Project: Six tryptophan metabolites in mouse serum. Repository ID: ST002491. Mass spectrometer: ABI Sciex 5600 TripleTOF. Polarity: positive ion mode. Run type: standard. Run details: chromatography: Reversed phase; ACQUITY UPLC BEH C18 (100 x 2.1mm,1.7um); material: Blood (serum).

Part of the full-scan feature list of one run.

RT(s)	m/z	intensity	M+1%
580	511.3464	1.5e2	-
580	235.1296	1.5e2	-
580	357.1862	1.3e2	-
580	512.3502	1.3e2	-
580	269.1021	1.2e2	-
580	249.1466	9.6e1	-
580	398.7610	9.5e1	-
580	272.8803	8.5e1	-
580	209.1152	7.7e1	-
580	141.0703	5.3e1	-
582	371.2067	6.1e2	-
582	780.5527	4.4e2	-
582	209.9355	3.7e2	-
582	365.1958	2.9e2	-
582	295.1518	2.8e2	-
582	388.2449	2.7e2	-
582	338.2218	2.4e2	-
582	323.1498	2.3e2	-
582	151.1113	2.0e2	-
582	178.1212	1.9e2	-
582	437.2767	1.9e2	-
582	221.1528	1.8e2	-
582	140.9938	1.7e2	-
582	476.8412	1.4e2	-
582	183.0643	1.4e2	-
582	445.2398	1.4e2	-
582	155.0686	1.2e2	-
582	569.3898	9.5e1	-
582	116.9736	9.3e1	-
582	295.8519	9.2e1	-
582	304.8912	7.0e1	-
582	200.0973	5.6e1	-
585	153.0544	6.1e1	-
587	397.1860	9.0e1	-
587	484.3536	8.6e1	-
587	403.2325	8.4e1	-
587	242.8855	6.3e1	-
589	309.1324	1.7e2	-
589	373.1850	1.4e2	-
589	483.3525	1.1e2	-
589	223.1310	9.4e1	-
589	339.1425	8.4e1	-
589	223.9877	7.3e1	-
589	109.1003	7.2e1	-
589	112.0060	7.1e1	-
589	228.0894	6.9e1	-
589	207.0993	6.9e1	-
589	125.0935	6.0e1	-
589	70.9910	4.7e1	-
592	122.9636	7.6e2	-
592	369.1945	3.2e2	-
592	56.0495	2.1e2	-
592	349.1914	2.1e2	-
592	315.1421	2.0e2	-
592	396.2581	1.9e2	-
592	410.2793	1.9e2	-
592	67.5213	1.7e2	-
592	249.1806	1.7e2	-
592	119.0864	1.6e2	-
592	239.1259	1.4e2	-
592	570.3861	1.3e2	-
592	225.9130	1.3e2	-
592	274.1702	1.2e2	-
592	165.0904	1.1e2	-
592	139.0747	9.9e1	-
592	91.5048	5.3e1	-
594	275.1621	1.2e2	-
594	230.8897	5.7e1	-
596	307.1880	1.1e2	-
596	293.1724	6.7e1	-
599	69.0444	7.2e1	-
601	389.2514	9.7e2	25
601	299.1099	4.2e2	-
601	367.2700	3.8e2	-
601	365.1363	1.5e2	-
601	287.1453	1.1e2	-
601	297.1338	9.5e1	-
601	360.2107	9.4e1	-
601	310.2316	9.4e1	-
601	359.1698	7.9e1	-
601	82.0131	7.2e1	-
604	262.0507	4.6e2	-
604	780.5553	4.0e2	33
604	73.0278	3.9e2	-
604	371.3588	3.9e2	-
604	429.2394	2.8e2	-
604	171.1000	2.5e2	-
604	475.2819	2.2e2	-
604	235.1330	2.2e2	-
604	131.9653	2.2e2	-
604	393.2068	2.1e2	-
604	253.1399	1.9e2	-
604	108.9614	1.7e2	-
604	267.1572	1.6e2	-
604	355.1102	1.5e2	-
604	332.2134	1.5e2	-
604	296.8621	1.5e2	-
604	129.0517	1.5e2	-
604	272.1551	1.3e2	-
604	525.3623	1.2e2	-
604	253.9078	1.1e2	-
606	392.2875	3.4e2	-
606	357.1880	2.9e2	-
606	275.8894	2.8e2	-
606	417.1625	2.7e2	-
606	499.2059	2.3e2	-
606	261.1322	2.2e2	-
606	353.1605	2.1e2	-
606	208.1532	1.9e2	-
606	429.2486	1.8e2	-
606	286.1365	1.7e2	-
606	291.1574	1.6e2	-
606	205.0859	1.5e2	-
606	187.9576	1.4e2	-
606	87.9362	1.3e2	-
606	212.8794	1.3e2	-
606	156.0422	1.2e2	-
606	281.1767	1.2e2	-
606	101.0593	1.0e2	-
606	151.0352	9.5e1	-
606	235.1674	9.4e1	-
608	526.2928	2.7e2	-
608	547.3456	2.0e2	-
608	293.8562	1.8e2	-
608	219.9000	1.6e2	-
608	373.1022	1.3e2	-
608	355.0718	1.1e2	-
608	351.1751	1.0e2	-
613	151.0745	3.8e2	-
613	305.1585	3.5e2	-
613	233.1502	2.9e2	-
613	512.3419	1.9e2	-
613	415.2312	1.4e2	-
613	123.9654	1.3e2	-
613	293.1375	1.3e2	-
613	373.1814	1.3e2	-
613	383.2015	1.0e2	-
613	174.9564	8.9e1	-
615	447.2948	4.3e2	-
615	374.2216	3.2e2	-
615	271.1126	2.9e2	-
615	341.1571	2.7e2	-
615	316.1829	2.6e2	-
615	202.2151	2.5e2	-
615	476.2975	2.3e2	-
615	475.2903	2.3e2	-
615	387.2002	2.1e2	-
615	125.9643	2.1e2	-
615	139.9879	2.1e2	-
615	193.1575	1.7e2	-
615	225.9115	1.6e2	-
615	285.2785	1.6e2	-
615	101.9628	1.5e2	-
615	123.0819	1.1e2	-
615	134.0808	1.1e2	-
615	301.0738	9.3e1	-
615	520.3328	9.2e1	-
618	139.1114	3.1e2	-
618	157.1226	1.3e2	-
620	257.1362	8.3e2	-
623	266.1732	1.3e3	-
623	244.1907	1.2e3	-
623	261.1107	1.0e2	-
625	307.1893	1.3e2	-
627	236.1626	7.8e2	20
627	426.3101	4.5e2	-
627	313.9059	4.1e2	-
627	351.2385	2.8e2	-
627	303.8845	2.3e2	-
627	784.5857	2.3e2	-
627	352.2377	2.2e2	-
627	396.2621	2.2e2	-
627	414.2733	2.1e2	-
627	409.2799	2.1e2	-
627	153.0518	2.0e2	-
627	234.0972	2.0e2	-
627	91.0137	1.9e2	-
627	69.0113	1.9e2	-
627	286.1297	1.8e2	-
627	279.0928	1.7e2	-
627	249.1479	1.7e2	-
627	80.0490	1.6e2	-
627	158.1542	1.5e2	-
627	398.7629	1.4e2	-
627	274.1712	1.3e2	-
627	239.1637	1.3e2	-
627	281.1730	1.3e2	-
627	171.0627	1.2e2	-
627	503.3193	1.2e2	-
627	203.1049	1.2e2	-
627	112.0057	1.1e2	-
627	237.1105	9.4e1	-
627	285.2799	9.2e1	-
627	486.2803	9.0e1	-
630	214.1807	2.9e2	-
630	279.1579	1.4e2	-
630	160.9629	1.3e2	-
630	153.0914	8.8e1	-
632	371.1018	3.3e2	-
632	251.1850	3.2e2	-
